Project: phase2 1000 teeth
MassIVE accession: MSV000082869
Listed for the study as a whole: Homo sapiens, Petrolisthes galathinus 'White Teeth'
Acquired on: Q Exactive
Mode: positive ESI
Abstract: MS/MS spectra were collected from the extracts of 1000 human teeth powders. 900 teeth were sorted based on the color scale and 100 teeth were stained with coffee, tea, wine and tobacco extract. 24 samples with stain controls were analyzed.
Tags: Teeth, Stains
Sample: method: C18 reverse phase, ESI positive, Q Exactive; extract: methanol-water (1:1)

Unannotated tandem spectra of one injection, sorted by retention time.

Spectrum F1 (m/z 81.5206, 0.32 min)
strong (>30%): 79.0179

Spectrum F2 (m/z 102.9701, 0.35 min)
strong (>30%): 84.9597
medium (5-30%): 102.9701

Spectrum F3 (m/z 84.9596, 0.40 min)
strong (>30%): 84.9596
medium (5-30%): 85.0588
weak (<5%): 85.0283 85.0396 85.0807 85.0846

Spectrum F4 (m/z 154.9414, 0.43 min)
strong (>30%): 98.9840 154.9413
medium (5-30%): 90.9477 113.9635 127.0152 131.9741 131.9965 136.9308
weak (<5%): 150.0073

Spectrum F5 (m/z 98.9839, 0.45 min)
strong (>30%): 98.9840
medium (5-30%): 87.0040
weak (<5%): 77.9987 79.0179 88.0040 88.0230 90.9475 96.0091

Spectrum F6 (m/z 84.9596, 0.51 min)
strong (>30%): 84.9596
medium (5-30%): 85.0395 85.0588
weak (<5%): 85.0284 85.0647 85.0759 85.0807

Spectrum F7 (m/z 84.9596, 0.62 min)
strong (>30%): 84.9596
medium (5-30%): 85.0284 85.0396 85.0588 85.0647 85.0762
weak (<5%): 85.0477 85.0807

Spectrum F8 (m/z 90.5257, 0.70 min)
strong (>30%): 79.0179 88.0231

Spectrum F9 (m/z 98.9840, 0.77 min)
strong (>30%): 98.9840
medium (5-30%): 87.0039
weak (<5%): 77.9987 88.0041 90.9475 96.0092

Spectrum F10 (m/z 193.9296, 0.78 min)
strong (>30%): 135.0437 188.9242 193.9296
medium (5-30%): 170.9137
weak (<5%): 107.0490 149.0595

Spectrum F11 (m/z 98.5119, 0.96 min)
strong (>30%): 87.0040
medium (5-30%): 77.9988 90.9476 96.0092

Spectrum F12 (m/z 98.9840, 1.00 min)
strong (>30%): 87.0040 98.9840
medium (5-30%): 90.9476
weak (<5%): 77.9989 96.0091

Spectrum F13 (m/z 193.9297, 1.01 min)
strong (>30%): 135.0438 188.9242 193.9297
medium (5-30%): 107.0492 170.9136

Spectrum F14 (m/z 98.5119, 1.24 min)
strong (>30%): 87.0040
medium (5-30%): 77.9988 90.9476 96.0091

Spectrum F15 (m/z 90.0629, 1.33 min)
strong (>30%): 79.0179 87.0039 88.0231
medium (5-30%): 90.0629

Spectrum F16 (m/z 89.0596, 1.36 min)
strong (>30%): 87.0039 89.0596

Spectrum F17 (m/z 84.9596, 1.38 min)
strong (>30%): 84.9596
weak (<5%): 81.0982

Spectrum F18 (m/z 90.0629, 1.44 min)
strong (>30%): 79.0180 87.0040 88.0232
medium (5-30%): 90.0630

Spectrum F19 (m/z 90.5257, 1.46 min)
strong (>30%): 79.0179 88.0231

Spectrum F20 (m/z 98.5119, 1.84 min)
strong (>30%): 87.0040
medium (5-30%): 77.9988 90.9476 96.0092

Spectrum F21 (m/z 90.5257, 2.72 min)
strong (>30%): 79.0180 88.0233

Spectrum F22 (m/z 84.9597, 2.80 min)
strong (>30%): 84.9597
weak (<5%): 82.0599

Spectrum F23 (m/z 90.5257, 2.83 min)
strong (>30%): 79.0179 88.0233

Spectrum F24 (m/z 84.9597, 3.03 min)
strong (>30%): 84.9597
medium (5-30%): 85.0284 85.0398 85.0647 85.0761
weak (<5%): 85.0478

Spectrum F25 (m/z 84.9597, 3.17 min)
strong (>30%): 84.9597
medium (5-30%): 85.0285 85.0397 85.0650 85.0761

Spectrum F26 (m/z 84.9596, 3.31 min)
strong (>30%): 84.9597
medium (5-30%): 85.0397 85.0647 85.0760
weak (<5%): 84.9116 85.0285 85.0843

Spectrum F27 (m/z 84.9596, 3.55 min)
strong (>30%): 84.9597
medium (5-30%): 85.0396 85.0648 85.0761
weak (<5%): 85.0282

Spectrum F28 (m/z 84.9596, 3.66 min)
strong (>30%): 84.9596
medium (5-30%): 85.0283 85.0395 85.0759
weak (<5%): 85.0473 85.0645 85.0844

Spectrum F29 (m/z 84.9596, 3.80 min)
strong (>30%): 84.9597
medium (5-30%): 85.0284 85.0395 85.0648 85.0760

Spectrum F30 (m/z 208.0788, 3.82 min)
strong (>30%): 84.9597 208.0788
medium (5-30%): 102.9701 120.9806 125.9860 143.9966
weak (<5%): 96.0805 162.0076 166.0321 193.0556

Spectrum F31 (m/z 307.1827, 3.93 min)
strong (>30%): 113.0596 114.0629 115.0641 116.0671

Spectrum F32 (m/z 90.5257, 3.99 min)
strong (>30%): 79.0178 88.0230
medium (5-30%): 81.8810

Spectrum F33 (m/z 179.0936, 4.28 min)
strong (>30%): 134.0598 151.0625 179.0938
medium (5-30%): 107.0728 150.0547 164.0703

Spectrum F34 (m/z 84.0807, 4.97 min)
strong (>30%): 84.0443 84.0807

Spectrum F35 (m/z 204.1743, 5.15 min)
strong (>30%): 106.0650 204.1743

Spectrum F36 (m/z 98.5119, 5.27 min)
strong (>30%): 87.0039

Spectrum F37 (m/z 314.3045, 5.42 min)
strong (>30%): 91.0541 92.0574 149.0233
medium (5-30%): 150.0266 254.1979 268.0970 279.2301 297.2418

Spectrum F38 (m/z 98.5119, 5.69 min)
strong (>30%): 87.0040 90.9477
medium (5-30%): 81.0447 81.0699

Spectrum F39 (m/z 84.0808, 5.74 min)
strong (>30%): 84.0807
weak (<5%): 77.0066

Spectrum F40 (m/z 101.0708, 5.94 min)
strong (>30%): 101.0709
weak (<5%): 90.0164

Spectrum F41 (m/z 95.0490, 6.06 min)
strong (>30%): 95.0490
weak (<5%): 93.0696

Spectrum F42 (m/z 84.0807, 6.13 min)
strong (>30%): 84.0444 84.0808
medium (5-30%): 84.0557

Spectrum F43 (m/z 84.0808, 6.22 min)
strong (>30%): 84.0808
medium (5-30%): 80.8723

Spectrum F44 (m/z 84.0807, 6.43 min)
strong (>30%): 84.0444 84.0808
medium (5-30%): 84.0557 84.0637

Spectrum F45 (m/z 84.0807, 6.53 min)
strong (>30%): 84.0444 84.0808
medium (5-30%): 84.0558 84.0638

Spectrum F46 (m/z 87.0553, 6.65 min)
strong (>30%): 87.0553
weak (<5%): 77.5355

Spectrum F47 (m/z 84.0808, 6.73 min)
strong (>30%): 84.0444 84.0555 84.0808
medium (5-30%): 84.0638

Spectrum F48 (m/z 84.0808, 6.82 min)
strong (>30%): 84.0444 84.0808
medium (5-30%): 84.0557 84.0637

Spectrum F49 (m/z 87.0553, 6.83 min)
strong (>30%): 87.0553
weak (<5%): 76.8997

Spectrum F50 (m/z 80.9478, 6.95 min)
strong (>30%): 80.9478 81.0448
medium (5-30%): 81.0529 81.0700

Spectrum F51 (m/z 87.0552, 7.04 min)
strong (>30%): 87.0553
medium (5-30%): 87.0632 87.0917
weak (<5%): 87.0996

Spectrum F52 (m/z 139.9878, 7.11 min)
strong (>30%): 116.9717
medium (5-30%): 98.9613 98.9840
weak (<5%): 139.9879

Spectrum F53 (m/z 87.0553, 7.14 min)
strong (>30%): 87.0553
medium (5-30%): 87.0632 87.0918
weak (<5%): 87.0998

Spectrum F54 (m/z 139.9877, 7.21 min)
strong (>30%): 116.9718
medium (5-30%): 98.9613 139.9877
weak (<5%): 98.9843

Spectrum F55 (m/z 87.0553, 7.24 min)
strong (>30%): 87.0553
medium (5-30%): 87.0629 87.0916
weak (<5%): 87.0997

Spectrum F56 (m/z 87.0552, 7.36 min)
strong (>30%): 87.0552
medium (5-30%): 87.0634 87.0917 87.0998

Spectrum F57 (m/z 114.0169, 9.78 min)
strong (>30%): 91.0010
medium (5-30%): 81.9959
weak (<5%): 90.9476 100.0062

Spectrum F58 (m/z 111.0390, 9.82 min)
strong (>30%): 87.0040 88.0041 97.0095
medium (5-30%): 79.0180
weak (<5%): 90.9476

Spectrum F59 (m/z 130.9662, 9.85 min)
strong (>30%): 87.0040 113.9635
medium (5-30%): 77.9988 88.0041

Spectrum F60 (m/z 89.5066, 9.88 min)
strong (>30%): 87.0040
medium (5-30%): 77.9989

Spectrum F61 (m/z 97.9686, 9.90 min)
strong (>30%): 87.0041 90.9476
medium (5-30%): 77.9989 86.0064 96.0092

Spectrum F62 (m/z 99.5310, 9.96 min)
strong (>30%): 88.0042 97.0094
medium (5-30%): 79.0179 87.0042 88.0230 90.9476
